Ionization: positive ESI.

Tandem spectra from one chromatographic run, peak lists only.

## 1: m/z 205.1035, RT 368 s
#Mass;Relative
91.0541;16.52
115.0546;31.71
117.0574;22.39
118.0651;32.06
130.0652;13.11
132.0804;9.90
142.0644;13.84
143.0727;21.28
144.0808;29.83
146.0602;100.00
147.0635;14.25
159.0918;14.10
170.0600;12.65
188.0709;47.85

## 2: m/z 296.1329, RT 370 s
#Mass;Relative
84.0443;56.25
95.0483;22.94
120.0443;55.18
122.0598;93.26
130.0497;32.15
135.0548;48.90
136.0611;37.84
150.0547;96.73
151.0623;76.86
167.0817;100.00
201.0659;36.45
219.0765;14.76
233.0918;66.89
264.0991;15.72

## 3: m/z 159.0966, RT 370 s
#Mass;Relative
87.0293;18.09
89.0370;23.80
89.0420;28.10
90.0464;21.42
105.0704;27.61
117.0553;43.80
128.0472;15.71
130.0585;55.22
130.0619;66.65
131.9744;15.23
132.0814;100.00
142.0626;29.52
146.0997;20.00
149.9906;17.14

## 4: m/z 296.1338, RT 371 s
#Mass;Relative
84.0441;31.18
95.0491;8.82
120.0432;17.63
122.0600;46.41
130.0497;20.21
135.0556;33.57
136.0617;100.00
150.0552;44.51
151.0619;38.31
167.0817;46.02
201.0669;11.27
219.0760;7.54
233.0910;33.47
278.1130;7.86

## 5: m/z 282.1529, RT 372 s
#Mass;Relative
108.0817;6.39
116.9645;4.92
135.0924;34.67
147.0653;6.39
148.9878;10.78
177.1024;100.00
177.1321;8.27
178.1040;11.94
198.1277;9.00
204.1132;10.89
222.1273;6.70
236.1143;4.82
240.1338;48.58
241.1321;8.59

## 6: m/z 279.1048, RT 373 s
#Mass;Relative
95.0492;24.13
149.0239;90.47
153.9564;56.51
167.0312;26.35
171.0372;31.74
176.9844;100.00
177.9890;26.35
178.9956;21.90
194.9908;21.90
195.1120;48.90
202.9985;29.53
203.0083;21.90
219.0613;41.28
233.0989;25.09

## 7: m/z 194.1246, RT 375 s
#Mass;Relative
89.0395;29.54
105.0695;51.37
105.0790;15.00
106.0747;13.18
107.0488;23.63
123.0543;14.09
133.0635;13.64
133.0766;22.73
134.0649;50.00
135.0442;100.00
135.0646;18.18
136.0433;25.90
149.0696;13.18
150.0525;15.00

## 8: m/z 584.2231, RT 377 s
#Mass;Relative
118.0892;11.00
131.0429;11.71
147.0536;15.22
147.0618;22.94
149.0808;20.60
177.0333;39.11
181.0480;12.18
231.0480;49.40
325.1007;45.66
454.1373;100.00
456.1430;11.24
456.1642;11.24
564.4140;11.94
566.1907;11.24

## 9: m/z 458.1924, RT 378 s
#Mass;Relative
94.0627;49.58
130.0556;89.06
130.0598;100.00
144.0898;33.62
155.0838;44.53
171.8636;31.10
219.0919;47.07
284.3295;31.93
366.6738;31.93
374.1335;45.39
386.1501;58.84
389.6527;33.62
422.1664;32.76
440.1675;62.21

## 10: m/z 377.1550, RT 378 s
#Mass;Relative
84.0812;62.65
86.0596;100.00
130.0521;96.97
167.9864;37.38
175.0895;36.35
198.1379;54.54
203.0705;36.35
254.1261;47.49
287.1163;46.46
332.1308;58.59
341.0924;74.76
343.1897;63.62
361.1961;82.81
375.1685;46.46

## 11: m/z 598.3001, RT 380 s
#Mass;Relative
110.0738;100.00
136.0859;14.57
176.0727;22.05
188.0959;14.17
223.1521;15.74
234.1379;14.57
270.1034;12.60
302.1584;12.99
310.1494;27.95
344.8393;12.99
349.2510;13.78
398.1947;16.14
483.5500;14.17
558.7512;13.78

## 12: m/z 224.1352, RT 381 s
#Mass;Relative
91.0538;60.13
93.0692;93.63
103.0542;18.12
121.0649;98.78
126.0337;10.57
136.0430;10.27
144.0439;10.27
145.0672;10.88
148.9911;10.88
165.0558;100.00
166.0575;12.39
190.1070;18.42
201.9225;10.57
210.0933;28.70

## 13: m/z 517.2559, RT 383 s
#Mass;Relative
121.0753;37.79
121.0915;6.24
122.0807;7.46
187.1057;4.02
232.1059;21.28
232.1301;4.49
233.0953;8.28
250.1186;100.00
250.1634;4.84
251.1209;14.11
268.1289;17.79
499.2216;4.49
499.2299;4.32
517.2559;5.48

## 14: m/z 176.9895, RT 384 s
#Mass;Relative
91.0709;42.11
94.9013;47.36
102.9495;50.88
125.0029;47.36
130.0750;49.12
132.0782;52.64
132.9928;47.36
133.9266;45.61
136.0788;56.15
137.0392;100.00
144.9824;42.11
149.9868;52.64
154.9580;43.85
160.1090;40.36

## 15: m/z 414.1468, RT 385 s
#Mass;Relative
84.0440;14.71
135.0254;25.02
145.0633;10.43
164.0508;17.46
182.0647;17.02
250.0512;62.45
267.0796;100.00
268.0672;19.76
268.0780;11.63
285.0896;15.70
293.0975;18.12
321.0874;25.90
322.0923;10.65
396.1643;10.65

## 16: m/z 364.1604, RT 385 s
#Mass;Relative
91.0555;46.53
118.0636;26.73
135.0362;29.71
144.0794;46.53
172.0744;35.16
172.0854;52.00
172.1037;23.27
203.0840;24.26
217.0988;34.64
234.0617;27.73
236.1095;24.26
302.1344;31.18
320.1424;100.00
346.1368;26.25

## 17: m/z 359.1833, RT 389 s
#Mass;Relative
94.0621;27.05
96.0471;33.62
120.0821;43.43
123.0671;44.26
195.0558;28.69
205.0956;27.88
217.0800;28.69
225.1055;28.69
242.0933;47.53
244.1066;100.00
244.1223;28.69
244.1773;29.52
339.0759;27.88
341.1380;38.53

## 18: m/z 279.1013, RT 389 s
#Mass;Relative
121.0286;21.21
133.0635;23.91
148.9918;23.23
149.0217;86.54
153.9554;27.61
165.9957;29.29
171.0335;28.63
173.0506;38.04
176.9830;85.84
179.0055;42.08
194.9925;32.68
201.0534;21.21
219.0580;100.00
238.0548;24.25

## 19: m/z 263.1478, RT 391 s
#Mass;Relative
81.0423;24.28
130.0837;25.00
141.9570;37.87
151.0592;23.57
153.9615;45.70
153.9839;25.00
159.9705;65.72
164.0045;23.57
166.1246;25.71
177.1035;39.99
179.0269;28.56
197.0079;37.13
247.1958;33.57
263.1471;100.00

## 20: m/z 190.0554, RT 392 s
#Mass;Relative
89.0390;33.28
97.0293;6.85
105.0704;19.56
105.0806;5.65
116.0480;26.00
118.0742;6.05
125.0012;6.05
132.0395;5.85
133.0648;15.53
161.0634;5.44
162.0534;100.00
162.0679;15.93
163.0531;5.44
165.9648;6.25

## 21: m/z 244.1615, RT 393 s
#Mass;Relative
83.0486;18.91
84.0477;3.41
85.0286;100.00
86.0273;6.05
86.0369;4.34
101.0606;13.04
118.9405;4.94
144.1027;4.94
177.9623;5.03
179.0928;5.11
185.0818;60.21
186.0844;14.22
196.0952;4.60
242.1015;3.07

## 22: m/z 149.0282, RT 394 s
#Mass;Relative
78.9965;27.34
79.0551;18.75
90.9015;22.66
91.0709;25.00
92.0508;18.75
99.9491;21.09
106.9721;5.47
109.0387;25.00
121.0271;100.00
131.9779;19.53
137.0340;25.78

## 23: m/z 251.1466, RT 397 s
#Mass;Relative
86.0621;22.57
103.0546;26.95
106.0719;16.30
120.0802;80.57
121.0737;15.36
121.0844;28.52
131.0500;34.79
131.0866;18.18
146.0600;17.55
166.0891;37.30
188.1070;100.00
234.1128;69.29
234.1271;21.95
235.1133;19.12

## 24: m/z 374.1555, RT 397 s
#Mass;Relative
84.0818;10.40
167.0715;9.91
168.0796;13.02
180.0803;42.65
180.0997;7.87
195.0641;17.79
207.0661;8.16
210.0907;15.65
212.0958;19.43
212.1086;8.36
227.1159;11.47
242.1034;100.00
243.1051;19.34
356.1627;18.95

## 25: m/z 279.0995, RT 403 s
#Mass;Relative
136.9534;26.69
148.9877;28.58
149.0231;100.00
153.9552;63.02
154.9637;21.42
158.9763;17.38
171.0325;33.21
176.9838;93.79
180.9846;18.01
183.0344;37.26
194.9909;17.70
200.0049;22.67
219.0589;72.64
236.0403;16.77

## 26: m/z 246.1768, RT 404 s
#Mass;Relative
84.0793;8.56
85.0287;100.00
85.0418;12.77
86.0325;9.92
87.0422;5.71
133.9744;4.48
144.0935;8.83
150.0431;4.35
154.9656;4.62
160.0935;4.35
187.0979;38.60
188.0997;10.46
188.1052;10.33
241.9506;4.89

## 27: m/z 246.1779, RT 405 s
#Mass;Relative
85.0285;100.00
86.0311;4.24
91.0534;3.18
95.0237;2.35
103.0754;2.43
122.0934;2.65
144.1064;2.35
163.0257;2.96
170.1600;2.73
187.0951;42.99
188.1108;3.71
194.9971;3.64
198.0950;2.43
233.9576;2.43

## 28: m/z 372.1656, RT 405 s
#Mass;Relative
167.0663;15.06
167.0747;13.51
180.0803;50.00
180.0951;11.26
181.0883;18.66
193.0887;7.66
209.0846;23.94
210.0927;19.30
225.1017;29.42
309.1203;10.10
354.1427;100.00
354.1874;10.10
355.1450;15.19
355.1634;6.76

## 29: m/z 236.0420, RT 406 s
#Mass;Relative
106.0634;40.70
111.0540;27.44
114.0928;30.08
118.0542;28.32
125.0020;100.00
130.0691;40.70
135.9538;30.98
148.9874;27.44
156.9749;34.52
159.0956;27.44
169.0715;29.20
190.1548;30.08
193.0290;42.48
195.0430;28.32

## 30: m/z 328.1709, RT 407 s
#Mass;Relative
103.0384;100.00
112.0435;18.41
117.0799;22.71
129.0922;20.86
148.9874;19.63
153.0753;19.02
176.0754;18.41
184.0823;20.25
187.0748;19.63
240.1372;19.63
243.0758;20.25
262.9063;20.25
291.1379;19.63
311.1681;20.25

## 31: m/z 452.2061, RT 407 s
#Mass;Relative
171.0848;13.51
192.0782;11.73
206.0949;72.75
231.0938;20.08
232.1013;69.19
233.1066;100.00
234.1096;27.44
237.1037;14.32
245.1126;11.53
250.1109;19.68
250.1332;21.86
260.1100;13.51
379.1784;39.77
379.2020;14.90

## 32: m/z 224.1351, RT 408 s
#Mass;Relative
80.0580;15.49
91.0546;91.06
93.0700;86.33
120.0576;20.21
121.0644;61.67
154.0595;26.51
163.0721;19.69
165.0556;100.00
167.0735;15.49
191.0728;19.42
204.0793;55.91
205.0758;19.69
206.0895;16.27
206.1007;28.61

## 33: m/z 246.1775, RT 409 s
#Mass;Relative
85.0281;100.00
86.0321;5.64
144.1019;8.42
187.0958;37.23
188.1007;4.20

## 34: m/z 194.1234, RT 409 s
#Mass;Relative
89.0357;18.05
90.0439;18.05
103.0571;40.97
105.0693;56.25
107.0467;74.32
107.0557;55.57
127.0393;19.45
133.0630;52.78
134.0703;40.28
135.0458;100.00
136.0466;36.82
138.0556;23.61
146.0590;17.36
172.1025;18.05

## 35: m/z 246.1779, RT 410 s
#Mass;Relative
85.0284;100.00
86.0321;4.20
144.1013;6.79
187.0961;37.43
188.1001;3.13

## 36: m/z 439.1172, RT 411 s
#Mass;Relative
146.0886;47.51
147.0932;61.24
153.0659;43.76
172.0848;100.00
172.9369;46.24
186.1087;47.51
197.0676;58.76
247.1019;48.76
300.8771;43.76
329.0217;55.02
352.9800;50.00
386.1343;46.24
396.0813;63.73
396.1017;52.49

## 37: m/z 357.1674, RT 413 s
#Mass;Relative
96.0435;26.44
109.0275;19.23
110.1123;17.79
116.0712;65.38
120.0438;38.94
121.0521;42.31
166.0319;17.31
195.0943;16.82
197.1223;27.39
212.1085;16.82
214.1103;25.95
227.1266;18.27
236.0861;16.35
242.0916;100.00

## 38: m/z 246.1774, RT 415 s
#Mass;Relative
74.9384;4.26
85.0281;100.00
101.0233;4.66
129.0991;4.26
140.9757;4.53
144.1137;4.79
160.0431;4.53
163.0414;4.26
167.1067;4.13
177.0904;4.53
187.0954;19.57
187.1099;10.78
188.0959;7.19
225.1721;4.26

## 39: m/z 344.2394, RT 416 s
#Mass;Relative
89.0567;66.16
133.0870;100.00
170.1001;25.56
189.1071;24.06
202.0095;25.56
225.1124;24.82
239.1454;42.11
241.0323;27.81
247.0514;25.56
255.0407;27.81
262.0631;27.08
316.9109;26.32
327.2003;75.20
342.1186;28.56

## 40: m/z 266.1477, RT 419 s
#Mass;Relative
79.0564;3.50
84.0460;8.61
85.0286;100.00
86.0318;6.30
105.0100;3.50
105.0340;20.32
105.0456;6.51
120.0443;5.21
137.0734;5.30
144.1056;10.91
145.1023;3.50
207.0679;26.32
208.0703;14.32
235.0741;5.30

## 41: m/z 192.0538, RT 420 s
#Mass;Relative
105.0710;100.00
106.9911;14.23
107.0505;25.61
107.0576;16.26
108.0801;12.60
115.0514;12.60
121.9615;12.19
124.9721;11.79
133.0642;58.15
133.0709;42.68
135.0445;58.15
139.0303;11.79
168.9481;13.82
173.0014;14.64

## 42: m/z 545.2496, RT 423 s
#Mass;Relative
104.0506;25.00
173.0920;24.27
202.0161;27.20
239.9593;24.27
250.1067;43.38
250.1220;100.00
291.9377;25.00
324.2096;25.00
374.8770;25.00
381.3991;25.00
394.1226;27.93
462.4107;30.88
485.5718;31.62
494.7393;30.88

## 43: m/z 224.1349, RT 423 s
#Mass;Relative
80.0532;8.70
91.0545;100.00
92.0632;16.66
93.0701;35.03
121.0645;54.59
147.0892;12.56
163.0370;13.77
165.0529;94.43
166.0615;15.22
169.0350;15.45
189.0669;10.14
190.7949;9.42
222.1102;9.66
224.1374;21.74

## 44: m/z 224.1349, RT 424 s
#Mass;Relative
79.0537;8.72
91.0534;79.04
93.0700;45.13
102.0491;14.72
103.0539;19.70
104.0693;8.72
119.0470;18.46
121.0669;38.90
122.0705;13.71
135.0450;15.46
165.0527;100.00
166.0582;19.45
183.0329;10.97
222.1512;13.71

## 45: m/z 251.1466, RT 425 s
#Mass;Relative
84.0438;27.34
91.0508;10.13
103.0571;8.53
105.0702;100.00
106.0652;11.90
122.0965;16.16
129.0688;9.95
178.0779;12.26
193.0828;27.34
205.1350;16.70
206.1162;9.23
232.1114;8.35
234.1084;63.43
235.1159;10.13

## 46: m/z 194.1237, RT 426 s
#Mass;Relative
90.0477;29.17
95.0535;24.30
105.0663;95.85
107.0444;29.86
107.0513;39.58
108.0546;20.84
133.0651;70.12
133.1023;22.91
135.0429;100.00
135.0616;47.22
141.0720;20.84
177.1291;23.61
182.9935;22.91
192.1421;22.22

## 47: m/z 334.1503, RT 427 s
#Mass;Relative
86.0964;8.68
115.0564;10.24
118.0653;7.68
143.0716;10.38
144.0813;17.92
146.0587;34.57
147.0621;11.95
159.0909;7.82
160.0753;7.40
171.0612;8.39
188.0717;100.00
189.0734;8.53
205.0940;25.46
334.1478;9.39

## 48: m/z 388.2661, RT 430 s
#Mass;Relative
89.0605;27.49
133.0848;40.23
133.1083;10.35
149.0228;10.03
177.1131;40.33
191.0805;19.34
195.1187;7.53
221.1385;15.05
255.0945;6.69
283.1674;9.92
327.1998;16.09
353.1891;5.85
371.2276;100.00
372.2351;14.21

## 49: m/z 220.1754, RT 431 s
#Mass;Relative
91.0534;29.59
91.0665;24.00
118.9408;28.00
124.9995;26.39
130.9839;30.40
138.9672;27.20
151.9656;35.21
161.0953;100.00
162.1024;58.40
176.9857;82.42
180.0771;27.20
182.9397;31.20
195.0012;39.99
196.9268;28.81

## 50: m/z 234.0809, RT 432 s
#Mass;Relative
106.9943;21.98
130.1012;24.82
132.9925;37.60
133.0635;24.82
153.9573;22.69
155.0686;24.11
172.0925;25.54
173.0980;29.79
175.0188;100.00
182.1083;23.40
193.0293;62.40
204.0599;22.69
206.0767;24.11
215.1267;22.69

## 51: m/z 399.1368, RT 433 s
#Mass;Relative
84.0428;100.00
91.0504;52.53
97.0293;84.74
118.0858;60.98
156.0901;52.53
172.0744;74.53
194.0544;52.53
231.1050;54.21
266.1155;54.21
269.1131;64.37
280.7734;64.37
291.8593;54.21
345.0952;52.53
354.1812;79.67

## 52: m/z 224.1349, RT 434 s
#Mass;Relative
79.0551;10.23
91.0542;37.70
92.0611;12.12
93.0697;46.02
95.0502;22.91
103.0552;7.20
108.0443;8.52
121.0620;27.83
121.0697;12.88
122.0735;9.28
147.0616;6.06
164.0103;7.39
165.0551;100.00
178.1215;17.42

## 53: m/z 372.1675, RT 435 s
#Mass;Relative
84.0441;16.24
152.0643;18.53
153.0685;21.80
167.0743;12.62
168.0789;18.20
180.0797;100.00
180.0949;18.85
182.0959;7.87
196.0744;8.69
208.0769;79.35
225.1010;39.67
227.0972;7.70
243.1179;12.62
336.1366;8.85

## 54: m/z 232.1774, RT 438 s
#Mass;Relative
115.0546;24.12
129.0655;14.07
129.0809;12.06
129.0904;8.04
145.1042;12.31
154.0732;9.05
154.0922;8.80
171.0848;12.82
173.0526;11.05
173.0968;100.00
173.1222;7.79
174.1004;9.05
193.0290;15.58
194.0416;7.79

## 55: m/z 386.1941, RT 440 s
#Mass;Relative
94.0629;11.07
130.0514;7.20
134.0701;8.04
135.0793;10.40
182.0755;10.06
183.0924;9.39
210.1033;22.03
213.1016;9.61
238.1124;8.32
240.1129;100.00
241.1183;40.41
256.1334;6.69
356.1725;8.83
368.1694;9.22

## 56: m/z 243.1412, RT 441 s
#Mass;Relative
84.0438;37.92
86.0968;100.00
87.1024;8.05
95.0490;6.44
120.0720;6.62
129.0639;11.09
132.1032;34.35
142.0483;5.55
159.9718;18.60
169.0874;5.73
180.0730;6.08
197.1275;34.18
197.1438;10.02
212.0951;6.08

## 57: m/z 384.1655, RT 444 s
#Mass;Relative
130.0500;22.00
144.0578;12.60
165.0688;28.20
191.0740;13.20
207.0825;19.40
209.0822;16.20
209.1008;13.79
210.0908;89.21
211.0957;19.80
238.0851;100.00
238.1025;18.20
239.0891;26.81
241.1061;17.00
248.1047;13.60

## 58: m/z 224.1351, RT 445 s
#Mass;Relative
79.0545;16.88
91.0535;97.46
93.0694;59.57
119.0502;18.15
121.0635;67.19
122.0685;14.01
149.0229;11.15
152.0807;12.10
163.0381;32.50
165.0538;100.00
166.0570;29.30
178.1474;20.07
204.9772;10.83
222.1136;11.79

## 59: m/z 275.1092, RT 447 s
#Mass;Relative
91.0548;15.16
97.0639;14.34
140.0640;18.44
143.9576;15.16
149.0136;15.16
162.9886;14.34
176.9855;100.00
177.9909;37.70
184.0761;27.05
202.9996;15.58
221.0092;23.36
230.1008;14.76
243.1641;16.39
273.1461;19.26

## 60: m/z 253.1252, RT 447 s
#Mass;Relative
83.0590;3.58
95.0591;7.32
106.0643;4.90
151.0867;100.00
151.1154;3.22
152.0908;12.54
169.0977;10.15
175.0824;3.34
193.0974;95.65
193.1190;11.98
194.1009;8.56
211.1070;23.08
212.1103;6.25
217.0963;5.77
